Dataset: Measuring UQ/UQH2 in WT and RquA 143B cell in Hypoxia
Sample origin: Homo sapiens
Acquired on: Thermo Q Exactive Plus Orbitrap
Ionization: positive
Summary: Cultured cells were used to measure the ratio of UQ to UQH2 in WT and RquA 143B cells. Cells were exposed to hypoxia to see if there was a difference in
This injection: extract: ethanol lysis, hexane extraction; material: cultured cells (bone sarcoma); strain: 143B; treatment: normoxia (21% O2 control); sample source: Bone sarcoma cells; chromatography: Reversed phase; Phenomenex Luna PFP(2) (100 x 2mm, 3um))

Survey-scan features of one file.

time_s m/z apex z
230 679.528 3.9e4 -
230 856.578 8.6e4 -
230 625.519 5.8e4 -
230 741.547 5.1e4 -
230 715.547 5.0e4 -
230 884.612 3.8e4 -
230 858.598 4.9e4 -
230 828.674 5.4e4 -
230 834.767 3.8e4 -
230 634.643 3.6e4 -
230 732.207 3.5e4 -
231 738.536 8.6e4 1
231 829.689 5.3e4 -
231 677.485 1.0e5 -
231 737.569 7.2e4 -
231 758.203 5.6e4 -
231 830.553 1.1e5 -
231 604.535 5.6e4 -
231 679.529 5.0e4 -
231 760.029 3.6e4 -
231 852.671 8.2e4 -
232 731.579 1.2e5 -
232 841.701 7.0e4 -
232 689.477 4.6e4 -
232 803.661 9.2e4 -
232 777.568 7.1e4 -
232 678.525 9.2e4 -
232 858.610 3.5e4 -
232 805.584 5.8e4 -
232 828.663 5.7e4 -
232 852.686 7.7e4 -
232 741.542 4.9e4 -
232 764.599 1.4e5 -
232 904.587 3.5e4 -
233 759.027 4.6e4 -
233 843.661 1.2e5 -
233 679.525 4.6e4 -
233 852.673 8.7e4 -
233 689.487 8.1e4 -
233 704.326 5.3e4 -
233 777.579 7.1e4 -
233 851.663 5.2e4 -
233 678.521 1.1e5 -
233 827.690 7.9e4 -
233 645.548 3.6e4 -
234 830.563 7.1e4 -
234 861.632 6.5e4 -
234 846.613 9.4e4 -
234 664.527 6.6e4 1
234 843.668 1.3e5 -
234 884.614 4.0e4 -
234 866.655 7.7e4 -
234 677.496 8.4e4 -
234 740.546 7.0e4 -
234 892.674 5.1e4 -
234 809.429 3.8e4 -
235 861.641 8.6e4 -
235 737.577 8.0e4 -
235 868.674 8.7e4 -
235 831.690 5.0e4 -
235 664.445 1.3e5 1
235 647.457 1.0e5 1
235 680.484 5.6e4 -
236 866.670 8.3e4 -
236 611.602 7.6e4 -
236 601.520 6.2e4 -
236 740.535 1.1e5 -
236 830.561 8.6e4 -
236 852.683 1.3e5 -
236 866.653 8.6e4 -
236 713.499 4.5e4 -
237 861.626 1.3e5 -
237 868.684 1.1e5 1
237 606.629 5.0e4 -
237 765.608 4.5e4 -
237 758.855 1.7e5 -
237 751.559 1.5e5 -
237 758.798 1.3e5 -
237 890.668 1.3e5 -
237 846.610 1.3e5 -
237 828.667 1.0e5 -
237 727.568 7.7e4 -
237 689.486 6.7e4 -
237 758.282 1.9e5 -
237 737.582 1.3e5 -
237 741.545 7.3e4 -
237 689.477 4.6e4 -
237 602.598 6.2e4 -
237 604.611 5.9e4 -
237 618.622 4.1e4 -
237 662.477 3.5e4 -
237 894.686 5.6e4 -
237 683.567 5.4e4 -
237 852.682 1.5e5 -
237 841.723 1.5e5 -
237 732.772 7.7e4 -
237 777.637 1.1e5 -
238 868.672 1.3e5 -
238 758.343 1.2e5 -
238 677.495 1.1e5 -
238 892.677 7.7e4 -
238 664.527 7.7e4 -
238 626.617 6.6e4 -
238 679.529 5.8e4 -
238 793.437 5.4e4 -
238 750.560 1.9e5 -
238 846.607 1.4e5 -
238 827.686 1.3e5 -
238 851.668 1.1e5 -
238 829.687 9.6e4 -
238 853.675 9.1e4 -
238 635.484 7.9e4 -
238 689.485 6.6e4 -
238 831.679 6.5e4 -
238 715.529 5.3e4 -
238 866.667 1.3e5 -
238 867.660 6.7e4 -
238 629.631 5.6e4 -
238 784.286 1.1e5 -
238 891.670 9.0e4 -
238 828.659 8.9e4 -
238 809.428 4.9e4 -
238 611.600 1.4e5 -
238 600.608 1.0e5 1
238 847.618 8.8e4 -
238 608.576 8.4e4 -
238 849.657 1.6e5 -
238 895.688 5.7e4 -
238 646.482 4.4e4 -
238 731.583 1.9e5 -
238 868.682 1.4e5 -
238 863.644 1.4e5 -
238 765.599 5.8e4 -
239 850.663 1.8e5 -
239 695.566 9.4e4 -
239 844.658 6.3e4 -
239 602.600 5.7e4 -
239 640.637 1.4e5 -
239 626.617 7.2e4 -
239 724.530 6.4e4 -
239 609.579 3.8e4 -
239 841.723 1.3e5 -
239 664.446 7.7e4 -
239 647.461 6.8e4 -
239 664.459 7.2e4 -
239 689.476 3.5e4 -
240 759.289 5.4e4 -
240 724.540 5.3e4 -
240 678.516 7.8e4 -
240 723.581 6.7e4 -
240 831.689 6.1e4 -
240 827.678 1.1e5 -
240 882.609 8.4e4 -
240 849.663 1.3e5 -
240 916.681 4.2e4 -
240 656.565 3.4e4 -
240 679.530 4.2e4 -
240 643.655 3.6e4 -
241 793.437 4.3e4 -
241 636.495 3.6e4 -
241 768.739 4.2e4 -
241 828.665 8.5e4 -
241 678.507 8.2e4 -
241 893.684 4.3e4 -
241 715.512 1.1e5 -
241 629.547 4.0e4 -
242 696.492 9.9e4 -
242 655.567 8.2e4 -
242 791.617 1.4e5 -
242 703.828 5.7e4 -
242 697.500 5.3e4 -
242 724.532 4.3e4 -
242 834.765 4.0e4 -
243 777.640 8.1e4 -
243 741.532 4.5e4 -
243 723.577 5.1e4 -
243 626.616 5.4e4 -
243 876.671 4.1e4 -
243 740.516 1.3e5 -
243 664.510 5.3e4 -
243 944.704 3.7e4 -
243 791.598 1.5e5 -
243 844.661 5.2e4 -
243 854.678 4.5e4 -
244 805.593 1.5e5 -
244 891.674 6.5e4 -
244 910.631 6.5e4 -
244 724.533 5.6e4 -
244 830.677 4.7e4 -
244 605.542 1.7e5 -
244 892.675 6.6e4 -
244 908.628 1.9e5 1
244 628.194 1.6e5 -
244 642.654 9.5e4 -
244 829.682 4.7e4 -
244 887.682 4.4e4 -
244 844.662 4.4e4 -
244 629.198 1.1e5 1
244 791.615 1.1e5 -
244 629.631 7.8e4 -
